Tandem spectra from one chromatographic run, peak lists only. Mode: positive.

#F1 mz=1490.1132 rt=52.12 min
732.6392: 90 / 733.6335: 83 / 746.6646: 13 / 747.6541: 13 / 758.6577: 100 / 759.6400: 97 / 772.6790: 13 / 773.6636: 13 / 915.7142: 5 / 916.7340: 5 / 941.7393: 5 / 942.6799: 6 / 1432.1858: 10

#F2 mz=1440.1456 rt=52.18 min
705.6613: 33 / 706.6758: 75 / 707.6507: 49 / 708.6352: 10 / 719.7130: 2 / 720.6825: 6 / 721.6407: 4 / 732.6667: 60 / 733.6453: 100 / 734.6343: 62 / 735.6248: 11 / 746.6678: 6 / 747.6737: 13 / 748.6656: 7 / 889.7716: 2 / 890.7657: 2 / 915.6804: 32 / 916.6726: 82 / 917.6774: 73 / 918.7112: 18 / 1380.1140: 3

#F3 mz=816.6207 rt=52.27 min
184.0340: 21 / 629.6723: 9 / 630.7149: 21 / 631.6946: 100 / 632.3586: 5 / 633.6037: 13 / 675.7552: 3 / 718.6116: 19 / 756.8920: 5 / 757.5995: 55 / 758.7211: 32 / 798.7999: 6 / 799.7175: 10

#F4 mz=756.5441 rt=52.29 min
184.0065: 10 / 571.5326: 4 / 572.5611: 18 / 573.5477: 18 / 695.6801: 11 / 696.5681: 99 / 697.4984: 100

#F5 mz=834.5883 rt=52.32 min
183.9939: 100 / 185.0008: 22 / 185.9752: 8 / 207.9033: 5 / 627.6162: 5 / 649.5983: 22 / 736.6816: 2 / 747.5520: 8

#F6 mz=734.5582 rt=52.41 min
184.0348: 100 / 184.9917: 28 / 186.0333: 10

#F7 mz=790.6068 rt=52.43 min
184.0323: 22 / 591.6142: 9 / 603.6420: 4 / 604.6951: 5 / 605.6655: 48 / 649.6080: 17 / 692.5800: 10 / 730.6827: 2 / 732.0369: 7 / 732.6780: 100

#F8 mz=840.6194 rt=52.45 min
95.0860: 9 / 120.9680: 7 / 146.9822: 7 / 184.0735: 100 / 186.8510: 5 / 188.9229: 6 / 257.8983: 7 / 415.2734: 7 / 433.8120: 6 / 491.7830: 6 / 503.0354: 6 / 629.5474: 10 / 653.5469: 11 / 654.5482: 13 / 655.5568: 84 / 657.3898: 14 / 668.7499: 5 / 710.7899: 6 / 823.6469: 6

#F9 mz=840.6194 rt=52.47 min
629.5638: 7 / 653.6387: 12 / 654.6876: 18 / 655.6285: 100 / 755.6196: 3 / 781.6686: 2 / 782.6399: 36

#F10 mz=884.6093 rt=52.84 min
184.0744: 9 / 309.1431: 3 / 309.9265: 6 / 476.4242: 3 / 478.4342: 10 / 502.4200: 43 / 503.4285: 8 / 504.4109: 12 / 506.4713: 3 / 544.4084: 2 / 575.5899: 4 / 577.7169: 3 / 602.3217: 5 / 603.5183: 2 / 604.3929: 6 / 605.5523: 3 / 627.3018: 4 / 628.2983: 40 / 629.3705: 5 / 699.6987: 2 / 742.2807: 2 / 758.6367: 2 / 797.5827: 2 / 824.4572: 100 / 825.4504: 20 / 826.6022: 6 / 865.9492: 3 / 866.7697: 9

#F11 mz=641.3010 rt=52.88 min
249.1954: 7 / 267.1995: 96 / 339.9673: 42 / 622.4913: 6 / 623.6849: 18 / 624.2986: 100

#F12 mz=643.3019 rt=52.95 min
267.2281: 45 / 268.2613: 16 / 269.2760: 18 / 340.0570: 9 / 341.1835: 9 / 342.0445: 21 / 624.5566: 7 / 626.2143: 100

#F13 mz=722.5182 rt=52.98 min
184.0262: 50 / 184.9948: 10 / 186.0641: 2 / 266.2691: 3 / 359.2941: 34 / 362.3054: 5 / 364.2620: 100 / 597.5961: 8 / 598.5723: 7 / 704.5869: 15

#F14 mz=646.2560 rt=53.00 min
191.2209: 5 / 205.1005: 7 / 267.2239: 4 / 269.3145: 5 / 270.2549: 6 / 278.2029: 5 / 305.2616: 6 / 320.2192: 5 / 341.2429: 11 / 363.3382: 9 / 410.4607: 4 / 469.6964: 6 / 504.7164: 4 / 558.6841: 5 / 578.6914: 7 / 584.4319: 4 / 585.6249: 4 / 586.5630: 17 / 588.6378: 16 / 589.7639: 8 / 595.6096: 6 / 596.6923: 6 / 601.2676: 8 / 610.5979: 8 / 611.5272: 4 / 627.6819: 47 / 628.6863: 100 / 629.5304: 37

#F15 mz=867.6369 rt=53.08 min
184.0670: 2 / 607.7537: 4 / 655.8035: 4 / 656.6922: 20 / 682.6888: 2 / 683.5089: 2 / 684.5468: 4 / 725.1375: 3 / 780.5879: 2 / 807.6129: 8 / 808.6575: 18 / 809.7055: 100 / 831.9066: 4 / 849.6349: 5

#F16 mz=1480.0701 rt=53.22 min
720.6151: 73 / 721.7070: 100 / 722.7292: 45 / 733.7618: 3 / 734.7460: 11 / 735.7280: 17 / 736.7355: 5 / 746.7249: 4 / 747.6672: 9 / 757.8387: 2 / 758.7334: 63 / 759.7148: 100 / 760.6821: 70 / 772.9485: 7 / 773.8083: 15 / 774.8196: 16 / 790.7074: 4 / 903.8303: 2 / 904.7794: 4 / 941.4535: 3 / 942.7268: 9 / 943.6631: 5 / 1100.8510: 2 / 1421.0927: 15

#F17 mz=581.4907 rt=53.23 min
135.1187: 5 / 145.1035: 4 / 159.1184: 5 / 171.0810: 4 / 173.0934: 5 / 183.1289: 5 / 185.0698: 6 / 197.0726: 5 / 199.1665: 9 / 201.1061: 7 / 211.2207: 5 / 241.2338: 4 / 265.2310: 7 / 267.2346: 15 / 277.2761: 4 / 279.2815: 100 / 281.3047: 4 / 283.2208: 13 / 339.3424: 4 / 423.4505: 4 / 489.5932: 12 / 507.5746: 5 / 523.3612: 6 / 525.2908: 12 / 545.5207: 6 / 562.6137: 10 / 563.5696: 43 / 564.5287: 6

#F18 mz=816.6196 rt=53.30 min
183.9583: 12 / 605.5817: 100 / 617.6184: 7 / 629.6089: 14 / 630.6178: 12 / 631.5881: 89 / 632.2316: 4 / 675.5945: 7 / 718.5887: 17 / 756.5982: 6 / 757.5757: 34 / 758.6035: 47 / 773.5106: 3 / 798.6401: 5 / 799.7549: 4

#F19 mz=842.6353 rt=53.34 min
183.9573: 12 / 631.6718: 4 / 655.7315: 13 / 656.6530: 15 / 657.6231: 100 / 659.5568: 3 / 782.5658: 3 / 783.5810: 16 / 784.6412: 34 / 824.6464: 7

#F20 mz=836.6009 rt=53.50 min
183.9691: 47 / 184.9918: 12 / 186.0540: 4 / 651.5671: 100 / 749.5036: 3 / 754.6400: 2

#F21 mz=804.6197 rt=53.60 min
183.9765: 9 / 605.5877: 79 / 619.5071: 4 / 621.5362: 15 / 649.5287: 3 / 744.6682: 10 / 745.5531: 79 / 746.6082: 100 / 786.7598: 3

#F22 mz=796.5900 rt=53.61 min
184.0106: 100 / 184.9174: 2 / 236.0353: 6 / 338.3677: 4 / 361.3616: 11 / 436.3566: 6 / 611.7160: 2 / 613.6397: 4 / 625.6542: 5 / 655.6121: 4 / 673.6438: 11 / 681.5207: 4 / 714.6465: 18 / 737.5604: 26 / 738.5618: 4 / 753.6951: 3 / 754.5939: 2 / 778.4732: 6 / 779.3753: 3

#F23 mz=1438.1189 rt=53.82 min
692.6691: 100 / 693.6675: 34 / 706.6814: 12 / 707.6970: 4 / 746.6736: 69 / 747.6857: 27 / 760.6953: 14 / 761.7097: 6 / 875.7092: 3 / 929.7239: 9 / 930.7692: 5 / 1379.1836: 3 / 1380.1792: 3

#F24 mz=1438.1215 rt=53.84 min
690.6107: 4 / 691.7645: 6 / 692.6666: 100 / 706.6971: 10 / 746.6848: 74 / 747.6759: 5 / 760.7142: 16 / 875.7719: 3 / 929.7179: 12 / 1379.2458: 5

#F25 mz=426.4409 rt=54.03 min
123.0991: 3 / 156.1122: 4 / 170.1881: 16 / 174.2060: 3 / 177.0158: 3 / 195.0556: 2 / 225.2605: 3 / 237.2392: 3 / 239.1303: 2 / 252.2307: 2 / 259.2409: 3 / 268.2806: 8 / 282.3123: 6 / 287.2561: 4 / 294.2200: 3 / 300.3328: 4 / 323.8825: 4 / 364.4365: 4 / 367.3410: 4 / 368.3962: 4 / 372.4594: 3 / 383.3983: 2 / 384.4025: 8 / 390.3785: 3 / 391.4128: 4 / 408.4920: 100 / 409.4939: 60 / 417.8565: 4

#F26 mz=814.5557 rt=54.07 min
95.0853: 5 / 109.1012: 3 / 110.0212: 5 / 120.9662: 37 / 146.9820: 33 / 164.0085: 21 / 184.0735: 36 / 185.0772: 4 / 207.9984: 100 / 209.0024: 11 / 210.0027: 5 / 279.2688: 3 / 280.2713: 3 / 306.0086: 3 / 441.2396: 3 / 605.5507: 4 / 606.5540: 19 / 607.5579: 12 / 609.5226: 3 / 628.5359: 9 / 629.5470: 6 / 630.4934: 7 / 631.5048: 20 / 651.5353: 14 / 673.5162: 30 / 715.5659: 4 / 754.4854: 5 / 755.4973: 14

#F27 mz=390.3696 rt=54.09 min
235.0855: 1 / 292.2999: 21 / 384.8584: 1 / 390.3710: 100

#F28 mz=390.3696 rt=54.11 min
119.0217: 2 / 121.0491: 2 / 121.9153: 2 / 135.0487: 4 / 149.0865: 4 / 166.0162: 3 / 191.0295: 4 / 192.1328: 3 / 203.2581: 3 / 205.1657: 2 / 249.2844: 2 / 259.1292: 2 / 260.2423: 4 / 290.2562: 2 / 291.3647: 5 / 292.3562: 100 / 293.1035: 2 / 299.9996: 2 / 306.3220: 3 / 330.2740: 4 / 331.2670: 4 / 332.2500: 4 / 344.4168: 2 / 348.1375: 3 / 355.3757: 6 / 372.4464: 32 / 373.3047: 14

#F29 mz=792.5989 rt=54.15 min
184.0418: 35 / 605.6866: 3 / 606.6917: 4 / 607.6747: 21 / 651.6259: 100 / 652.3176: 3

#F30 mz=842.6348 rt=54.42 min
104.1071: 4 / 146.9819: 16 / 166.0880: 2 / 184.0734: 100 / 306.0079: 5 / 308.0049: 37 / 310.0046: 8 / 312.9913: 3 / 341.1892: 2 / 341.3011: 3 / 464.3505: 13 / 637.5342: 3 / 656.5602: 4 / 657.5751: 23 / 658.5317: 7 / 659.5303: 13 / 717.4797: 2 / 757.9730: 3 / 783.5230: 11 / 833.1321: 3

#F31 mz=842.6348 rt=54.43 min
184.0688: 3 / 308.0284: 3 / 462.4883: 2 / 464.4532: 11 / 465.3864: 3 / 535.6644: 3 / 631.6767: 3 / 655.6819: 13 / 656.7174: 18 / 657.7016: 100 / 659.6454: 3 / 701.6404: 5 / 741.6387: 3 / 782.5934: 7 / 783.6310: 37 / 784.7234: 14 / 824.6636: 2 / 825.8739: 2

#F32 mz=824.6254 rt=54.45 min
183.9847: 13 / 185.0242: 4 / 221.9982: 4 / 603.8423: 2 / 611.5925: 3 / 617.7227: 2 / 625.5590: 29 / 639.6292: 100 / 640.4191: 3 / 641.5576: 5 / 655.5856: 2 / 683.6860: 8 / 700.6849: 3 / 723.5923: 10 / 726.5562: 5 / 737.6521: 2 / 741.7563: 3 / 742.6382: 20 / 764.6899: 4 / 765.5703: 22 / 766.6131: 37 / 767.3723: 2 / 789.6255: 2 / 806.1069: 2 / 806.7958: 7 / 807.7639: 4

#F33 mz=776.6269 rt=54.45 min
124.9999: 3 / 184.0734: 100 / 185.0771: 25 / 186.0778: 25 / 187.0813: 6 / 635.5030: 2

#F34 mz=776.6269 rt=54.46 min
184.0208: 8 / 577.6063: 56 / 591.6254: 100 / 607.5780: 15 / 635.6215: 11 / 717.6379: 3 / 718.6751: 4 / 733.5698: 2 / 758.7098: 3

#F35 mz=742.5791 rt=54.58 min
184.0372: 41 / 601.6363: 100 / 681.6330: 3 / 682.6062: 27 / 683.5810: 13

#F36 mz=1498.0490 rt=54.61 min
364.2785: 18 / 365.1628: 8 / 385.2956: 6 / 609.6277: 4 / 704.5957: 4 / 706.6772: 5 / 716.7374: 4 / 718.7374: 10 / 731.6561: 28 / 732.7472: 70 / 746.6657: 10 / 748.6321: 23 / 749.6294: 51 / 750.6503: 24 / 756.6852: 6 / 766.6419: 100 / 767.7933: 38 / 780.5699: 29 / 781.6899: 6 / 782.8287: 5 / 792.7784: 4 / 793.6869: 8 / 851.6688: 3 / 949.7695: 43 / 950.8383: 37 / 970.7859: 4 / 972.9586: 11 / 1140.5421: 5

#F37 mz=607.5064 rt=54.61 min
135.0322: 3 / 149.0552: 3 / 161.0902: 3 / 169.1537: 2 / 171.1420: 2 / 185.1725: 3 / 195.1620: 2 / 197.1974: 2 / 199.1271: 2 / 211.1837: 2 / 213.1472: 2 / 219.2533: 2 / 223.1549: 2 / 225.2193: 4 / 227.1458: 2 / 261.3279: 5 / 265.2608: 8 / 266.2641: 6 / 267.2590: 6 / 277.3298: 5 / 279.2803: 100 / 281.3199: 2 / 291.2084: 4 / 309.2124: 5 / 323.3946: 2 / 533.5677: 2 / 551.3295: 10 / 589.5880: 13

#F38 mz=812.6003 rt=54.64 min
183.9931: 100 / 184.9796: 20 / 185.9878: 5 / 207.9539: 10 / 393.2118: 3 / 605.6147: 12 / 627.5837: 71 / 628.3561: 2 / 689.4777: 8 / 714.5487: 6 / 725.6122: 9 / 753.6166: 7

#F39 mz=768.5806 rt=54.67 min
183.9757: 100 / 184.9646: 17 / 185.9812: 4 / 526.3412: 3 / 527.3451: 7 / 528.3472: 2 / 585.5563: 3 / 627.5706: 2 / 708.5505: 6 / 709.5101: 16

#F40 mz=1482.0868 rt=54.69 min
681.6113: 8 / 716.6370: 68 / 717.6200: 66 / 730.6699: 14 / 731.6583: 16 / 734.7453: 27 / 735.7217: 35 / 736.5991: 37 / 737.6743: 12 / 740.6403: 9 / 746.5455: 21 / 747.6824: 32 / 748.7227: 34 / 749.5858: 12 / 761.6580: 10 / 762.6924: 20 / 764.7541: 9 / 765.9027: 16 / 766.6458: 71 / 767.7039: 100 / 792.6173: 9 / 900.3297: 14 / 921.0380: 8 / 930.6874: 8 / 949.8510: 10 / 950.6689: 11 / 1124.5934: 21 / 1424.1605: 22

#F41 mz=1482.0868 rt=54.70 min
681.6884: 5 / 716.6089: 72 / 730.6883: 17 / 734.7579: 45 / 735.7441: 69 / 736.7303: 35 / 737.7034: 12 / 740.7805: 14 / 745.7642: 11 / 746.6943: 56 / 747.7079: 83 / 748.6915: 47 / 749.7513: 6 / 750.7623: 5 / 760.6857: 8 / 761.6187: 4 / 762.8897: 6 / 764.7612: 11 / 766.6975: 100 / 780.7152: 16 / 792.6368: 4 / 821.7367: 5 / 899.7419: 6 / 917.7803: 4 / 918.8123: 7 / 919.8990: 4 / 949.7438: 6 / 1423.2952: 17

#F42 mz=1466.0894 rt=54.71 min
713.7456: 3 / 718.7030: 8 / 719.7437: 19 / 720.7162: 12 / 731.7877: 29 / 732.6592: 77 / 733.6053: 4 / 734.6622: 100 / 735.7337: 39 / 745.8058: 3 / 746.7617: 19 / 747.7479: 11 / 748.7402: 20 / 749.6506: 5 / 760.7010: 3 / 761.7001: 3 / 817.8007: 3 / 915.7556: 5 / 917.7208: 54 / 918.7018: 61 / 919.3181: 2 / 930.7064: 3 / 1407.1981: 6

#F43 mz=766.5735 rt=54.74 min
184.0130: 88 / 480.4894: 2 / 526.3989: 10 / 625.5922: 100 / 706.5806: 5 / 707.5906: 12

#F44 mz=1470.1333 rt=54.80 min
734.6575: 61 / 735.6304: 100 / 736.5907: 53 / 748.6514: 8 / 749.6295: 15 / 750.6165: 9 / 917.6801: 3 / 918.7357: 6 / 919.6888: 4 / 1411.0697: 5

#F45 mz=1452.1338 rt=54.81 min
716.7626: 4 / 717.9434: 7 / 718.7173: 100 / 732.7322: 12 / 734.6841: 67 / 735.7556: 5 / 748.6979: 14 / 901.7362: 3 / 917.6896: 9 / 1393.1927: 5

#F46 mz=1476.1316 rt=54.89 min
716.7101: 3 / 717.7618: 2 / 718.7314: 2 / 734.6574: 88 / 735.6634: 86 / 742.6870: 100 / 743.6738: 89 / 748.6960: 13 / 749.7037: 13 / 756.6861: 11 / 757.6765: 12 / 758.7418: 3 / 760.7789: 3 / 761.7569: 3 / 917.8080: 6 / 918.7035: 7 / 925.7976: 4 / 926.7942: 6 / 1418.2684: 11

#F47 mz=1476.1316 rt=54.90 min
716.5737: 4 / 734.6209: 89 / 742.5948: 100 / 748.6709: 13 / 756.6322: 14 / 760.6199: 4 / 917.6486: 8 / 925.6786: 4 / 1417.0614: 6

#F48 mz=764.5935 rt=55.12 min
124.9999: 3 / 184.0735: 100 / 185.0771: 44 / 186.0779: 47 / 187.0812: 10

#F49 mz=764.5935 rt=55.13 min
184.0152: 100 / 185.0334: 47 / 186.0159: 45 / 187.0114: 14 / 705.6635: 8

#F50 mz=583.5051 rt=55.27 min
131.0208: 3 / 135.0796: 5 / 149.0780: 3 / 171.1393: 3 / 175.0648: 3 / 185.0549: 3 / 187.0825: 4 / 201.0856: 4 / 203.0832: 8 / 219.2051: 3 / 239.2135: 3 / 261.3217: 5 / 267.2758: 5 / 269.1657: 18 / 271.2278: 5 / 277.2408: 6 / 279.2183: 100 / 281.3177: 3 / 285.1869: 13 / 287.3067: 6 / 297.3306: 3 / 303.2495: 3 / 305.2384: 3 / 425.3930: 5 / 491.4883: 13 / 509.5449: 8 / 547.6024: 4 / 565.5247: 28

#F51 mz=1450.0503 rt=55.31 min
361.2707: 9 / 362.3209: 5 / 364.2373: 31 / 365.2641: 16 / 366.2977: 3 / 583.5359: 8 / 584.6322: 6 / 585.6753: 6 / 690.7101: 3 / 706.6743: 3 / 707.6807: 5 / 724.6043: 65 / 725.6244: 100 / 726.6024: 55 / 946.8093: 7 / 947.8308: 17 / 948.8890: 20

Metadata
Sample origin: Homo sapiens
Acquired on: LTQ Orbitrap Velos
Material: Calu-3 2B4 cells
Treatment: MERS-CoV delta4b mutant infection
Time: 3 hours
Method: lipidomics, positive mode
Title: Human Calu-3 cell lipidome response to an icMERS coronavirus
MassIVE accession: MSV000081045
